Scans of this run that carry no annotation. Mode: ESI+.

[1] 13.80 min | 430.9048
dominant	90.9754; 158.9628; 365.0984
major	226.9479; 429.2928
minor	119.1006; 127.0742; 148.9837; 160.9609; 177.0109; 191.0715; 201.0151; 215.0618; 217.0370; 229.0802; 247.0561; 366.1003; 428.3049

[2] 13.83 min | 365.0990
dominant	365.0984
minor	305.0783
trace	90.9788; 120.0787; 123.0506; 137.0968; 149.0200; 158.9660; 160.9734; 203.0493; 204.0514; 210.1346; 241.1181; 251.0776; 278.0931; 311.7730; 314.3264; 347.1642

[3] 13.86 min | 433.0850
dominant	365.0991
minor	177.0123; 267.0410; 366.1023; 367.1018
trace	90.9746; 102.9641; 147.0070; 158.9631; 162.9981; 203.0502; 213.0025; 226.9529; 283.0477; 430.3140; 431.2119; 431.2903; 431.3238

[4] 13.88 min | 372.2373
dominant	372.2373
minor	251.1579; 268.2577; 283.2635; 327.2189; 356.2015; 357.2091; 370.4273
trace	130.1604; 229.1135; 236.1351; 237.1329; 252.1974; 283.2954; 290.6869; 325.1603; 349.9502; 369.4248

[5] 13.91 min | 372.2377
dominant	372.2365
minor	71.0556; 135.0774; 167.9969; 176.1078; 181.0779; 185.8841; 193.1933; 222.1568; 254.2505; 273.1568; 342.1888; 348.2532; 356.2049; 370.2537; 370.4216
trace	112.0726; 348.1790

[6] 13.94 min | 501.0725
dominant	365.1005
major	158.9629; 162.9986; 226.9478
minor	101.0648; 126.0525; 161.0142; 164.9221; 172.0925; 177.0111; 195.0908; 237.1016; 267.0436; 366.1028; 366.1765; 367.0961; 399.2285; 499.3890

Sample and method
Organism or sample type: Homo sapiens
Instrument: maXis
Run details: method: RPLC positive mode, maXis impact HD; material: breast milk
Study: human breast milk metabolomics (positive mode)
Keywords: breast milk, prenatal, drugs
Repository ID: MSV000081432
